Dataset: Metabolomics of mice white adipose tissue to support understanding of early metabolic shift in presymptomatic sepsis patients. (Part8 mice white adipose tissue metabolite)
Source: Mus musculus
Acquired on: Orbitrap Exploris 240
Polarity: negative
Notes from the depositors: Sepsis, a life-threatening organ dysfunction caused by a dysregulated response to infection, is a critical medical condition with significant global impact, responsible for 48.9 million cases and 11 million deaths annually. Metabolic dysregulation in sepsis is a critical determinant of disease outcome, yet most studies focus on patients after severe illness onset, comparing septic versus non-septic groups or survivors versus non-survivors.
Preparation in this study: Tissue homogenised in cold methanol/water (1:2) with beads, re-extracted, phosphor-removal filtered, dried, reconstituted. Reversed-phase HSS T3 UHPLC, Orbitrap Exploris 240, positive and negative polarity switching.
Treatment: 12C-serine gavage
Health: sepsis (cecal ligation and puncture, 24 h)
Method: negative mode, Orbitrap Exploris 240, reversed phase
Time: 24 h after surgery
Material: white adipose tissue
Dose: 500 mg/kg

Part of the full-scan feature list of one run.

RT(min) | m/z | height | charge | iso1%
10.87 | 262.858 | 2.8e4 | - | -
10.88 | 330.899 | 3.5e4 | - | -
10.88 | 123.911 | 3.4e4 | - | -
10.88 | 128.871 | 2.8e4 | - | -
10.89 | 672.780 | 4.6e4 | - | -
10.89 | 155.897 | 4.6e4 | - | -
10.89 | 256.921 | 3.8e4 | - | -
10.89 | 557.871 | 3.8e4 | - | -
10.89 | 178.949 | 3.5e4 | - | -
10.89 | 145.925 | 3.1e4 | - | -
10.89 | 204.974 | 3.1e4 | - | -
10.90 | 481.793 | 3.7e4 | - | -
10.90 | 790.695 | 3.6e4 | - | -
10.90 | 451.808 | 3.5e4 | - | -
10.90 | 343.893 | 3.3e4 | - | -
10.90 | 603.795 | 3.1e4 | - | -
10.90 | 186.888 | 3.0e4 | - | -
10.90 | 174.865 | 3.0e4 | - | -
10.90 | 209.928 | 2.7e4 | - | -
10.91 | 219.951 | 1.0e5 | - | -
10.91 | 102.933 | 8.7e4 | - | -
10.91 | 308.864 | 4.8e4 | - | -
10.91 | 367.877 | 3.0e4 | - | -
10.92 | 174.926 | 5.9e4 | - | -
10.92 | 292.883 | 4.0e4 | - | -
10.92 | 131.944 | 3.9e4 | - | -
10.92 | 778.712 | 3.5e4 | - | -
10.92 | 165.894 | 3.5e4 | - | -
10.92 | 350.858 | 3.2e4 | - | -
10.92 | 202.929 | 2.9e4 | - | -
10.92 | 397.138 | 2.9e4 | - | -
10.92 | 248.922 | 2.7e4 | - | -
10.95 | 223.901 | 1.3e5 | - | -
10.95 | 601.364 | 4.1e4 | - | -
10.95 | 766.695 | 3.7e4 | - | -
10.95 | 242.852 | 3.1e4 | - | -
10.96 | 333.865 | 3.8e4 | - | -
10.96 | 178.904 | 3.5e4 | - | -
10.96 | 191.946 | 3.4e4 | - | -
10.96 | 582.881 | 3.1e4 | - | -
10.96 | 178.961 | 3.1e4 | - | -
10.97 | 102.933 | 7.3e4 | - | -
10.97 | 414.851 | 3.3e4 | - | -
10.97 | 299.824 | 3.2e4 | - | -
10.97 | 611.718 | 3.1e4 | - | -
10.97 | 446.832 | 3.1e4 | - | -
10.97 | 355.850 | 3.1e4 | - | -
10.97 | 187.098 | 2.8e4 | - | -
10.97 | 218.868 | 2.7e4 | - | -
10.98 | 390.873 | 5.1e4 | - | -
10.99 | 218.952 | 4.6e4 | - | -
10.99 | 263.866 | 4.5e4 | - | -
10.99 | 89.941 | 3.5e4 | - | -
10.99 | 455.787 | 3.1e4 | - | -
10.99 | 147.935 | 2.7e4 | - | -
11.00 | 624.755 | 4.9e4 | - | -
11.01 | 223.901 | 1.1e5 | - | -
11.01 | 136.906 | 3.4e4 | - | -
11.01 | 679.705 | 3.1e4 | - | -
11.02 | 102.934 | 9.0e4 | - | -
11.02 | 204.974 | 3.4e4 | - | -
11.02 | 756.740 | 3.4e4 | - | -
11.02 | 483.792 | 3.1e4 | - | -
11.03 | 297.925 | 4.4e4 | - | -
11.03 | 340.203 | 4.2e4 | - | -
11.03 | 539.825 | 4.0e4 | - | -
11.03 | 276.896 | 3.7e4 | - | -
11.03 | 204.897 | 3.3e4 | - | -
11.04 | 744.784 | 3.7e4 | - | -
11.04 | 678.797 | 3.5e4 | - | -
11.04 | 579.812 | 3.4e4 | - | -
11.04 | 306.924 | 3.2e4 | - | -
11.04 | 162.934 | 3.1e4 | - | -
11.04 | 203.074 | 3.1e4 | - | -
11.04 | 105.017 | 2.6e4 | - | -
11.06 | 582.881 | 3.4e4 | - | -
11.06 | 538.826 | 3.3e4 | - | -
11.06 | 306.859 | 2.9e4 | - | -
11.06 | 154.974 | 2.7e4 | - | -
11.07 | 209.919 | 5.0e4 | - | -
11.07 | 793.691 | 4.9e4 | - | -
11.07 | 342.854 | 3.9e4 | - | -
11.07 | 690.750 | 3.8e4 | - | -
11.07 | 271.228 | 3.5e4 | - | -
11.07 | 119.033 | 3.3e4 | - | -
11.07 | 522.776 | 3.1e4 | - | -
11.07 | 244.884 | 3.1e4 | - | -
11.07 | 518.831 | 2.9e4 | - | -
11.08 | 284.878 | 3.3e4 | - | -
11.09 | 248.922 | 3.5e4 | - | -
11.09 | 166.994 | 3.4e4 | - | -
11.09 | 130.984 | 3.3e4 | - | -
11.10 | 212.911 | 9.2e4 | - | -
11.10 | 83.931 | 5.9e4 | - | -
11.10 | 241.914 | 5.6e4 | - | -
11.10 | 127.942 | 4.5e4 | - | -
11.10 | 860.678 | 3.5e4 | - | -
11.10 | 165.894 | 3.4e4 | - | -
11.10 | 319.890 | 3.3e4 | - | -
11.10 | 594.838 | 3.2e4 | - | -
11.10 | 86.947 | 2.9e4 | - | -
11.11 | 102.934 | 7.2e4 | - | -
11.11 | 519.778 | 4.5e4 | - | -
11.11 | 174.952 | 3.0e4 | - | -
11.11 | 181.907 | 2.9e4 | - | -
11.11 | 507.876 | 2.8e4 | - | -
11.12 | 380.922 | 5.1e4 | - | -
11.13 | 219.951 | 9.8e4 | - | -
11.13 | 288.936 | 4.8e4 | - | -
11.13 | 314.848 | 4.4e4 | - | -
11.13 | 328.891 | 2.8e4 | - | -
11.14 | 616.768 | 4.4e4 | - | -
11.14 | 612.749 | 3.9e4 | - | -
11.14 | 748.722 | 3.6e4 | - | -
11.14 | 538.802 | 3.4e4 | - | -
11.14 | 147.942 | 3.2e4 | - | -
11.14 | 208.977 | 2.9e4 | - | -
11.14 | 394.818 | 2.7e4 | - | -
11.16 | 223.901 | 1.1e5 | - | -
11.16 | 186.934 | 4.1e4 | - | -
11.16 | 264.889 | 3.4e4 | - | -
11.17 | 541.823 | 3.5e4 | - | -
11.17 | 384.874 | 3.2e4 | - | -
11.17 | 778.711 | 2.8e4 | - | -
11.18 | 101.981 | 4.0e4 | - | -
11.18 | 216.870 | 3.6e4 | - | -
11.18 | 154.974 | 3.1e4 | - | -
11.19 | 474.193 | 4.4e4 | - | -
11.19 | 209.919 | 3.7e4 | - | -
11.20 | 556.720 | 3.5e4 | - | -
11.20 | 464.164 | 3.4e4 | - | -
11.20 | 451.808 | 3.4e4 | - | -
11.20 | 173.876 | 3.1e4 | - | -
11.20 | 367.877 | 3.0e4 | - | -
11.21 | 539.826 | 3.1e4 | - | -
11.22 | 102.934 | 6.9e4 | - | -
11.22 | 89.941 | 3.5e4 | - | -
11.22 | 174.952 | 3.3e4 | - | -
11.23 | 159.887 | 4.2e4 | - | -
11.23 | 159.008 | 3.6e4 | - | -
11.23 | 214.880 | 3.5e4 | - | -
11.24 | 790.696 | 3.4e4 | - | -
11.24 | 472.812 | 2.7e4 | - | -
11.25 | 462.878 | 8.7e4 | - | -
11.25 | 463.890 | 4.5e4 | - | -
11.25 | 327.906 | 3.7e4 | - | -
11.25 | 597.790 | 2.9e4 | - | -
11.25 | 324.846 | 2.7e4 | - | -
11.25 | 475.780 | 2.7e4 | - | -
11.28 | 241.914 | 5.3e4 | - | -
11.28 | 346.864 | 4.6e4 | - | -
11.28 | 496.790 | 4.5e4 | - | -
11.28 | 83.931 | 3.9e4 | - | -
11.28 | 365.884 | 3.7e4 | - | -
11.28 | 284.878 | 3.5e4 | - | -
11.28 | 535.807 | 3.4e4 | - | -
11.28 | 142.929 | 2.9e4 | - | -
11.29 | 223.901 | 1.2e5 | - | -
11.29 | 102.934 | 8.8e4 | - | -
11.29 | 611.717 | 3.5e4 | - | -
11.29 | 602.765 | 3.1e4 | - | -
11.29 | 175.959 | 3.0e4 | - | -
11.30 | 517.779 | 3.6e4 | - | -
11.30 | 130.984 | 3.4e4 | - | -
11.30 | 591.762 | 3.1e4 | - | -
11.30 | 592.763 | 3.0e4 | - | -
11.31 | 176.949 | 3.6e4 | - | -
11.31 | 550.800 | 3.4e4 | - | -
11.31 | 466.796 | 3.3e4 | - | -
11.31 | 481.793 | 2.9e4 | - | -
11.31 | 403.850 | 2.7e4 | - | -
11.32 | 278.890 | 5.7e4 | - | -
11.33 | 340.203 | 3.2e4 | - | -
11.33 | 657.718 | 2.8e4 | - | -
11.33 | 556.720 | 2.8e4 | - | -
11.34 | 146.884 | 3.5e4 | - | -
11.34 | 337.876 | 2.8e4 | - | -
11.34 | 446.832 | 2.8e4 | - | -
11.35 | 579.813 | 3.9e4 | - | -
11.35 | 608.736 | 3.6e4 | - | -
11.35 | 114.949 | 3.2e4 | - | -
11.35 | 330.899 | 3.2e4 | - | -
11.35 | 557.813 | 3.2e4 | - | -
11.36 | 147.939 | 3.4e4 | - | -
11.36 | 557.870 | 3.0e4 | - | -
11.36 | 426.829 | 3.0e4 | - | -
11.37 | 147.935 | 2.8e4 | - | -
11.38 | 102.934 | 7.1e4 | - | -
11.38 | 178.904 | 4.0e4 | - | -
11.38 | 117.000 | 3.5e4 | - | -
11.38 | 756.740 | 3.4e4 | - | -
11.38 | 437.814 | 3.3e4 | - | -
11.38 | 193.997 | 2.9e4 | - | -
11.40 | 263.866 | 4.8e4 | - | -
11.40 | 519.778 | 4.1e4 | - | -
11.40 | 182.902 | 3.6e4 | - | -
11.40 | 189.889 | 3.4e4 | - | -
11.40 | 343.893 | 3.4e4 | - | -
11.40 | 100.953 | 2.8e4 | - | -
11.40 | 333.864 | 2.7e4 | - | -
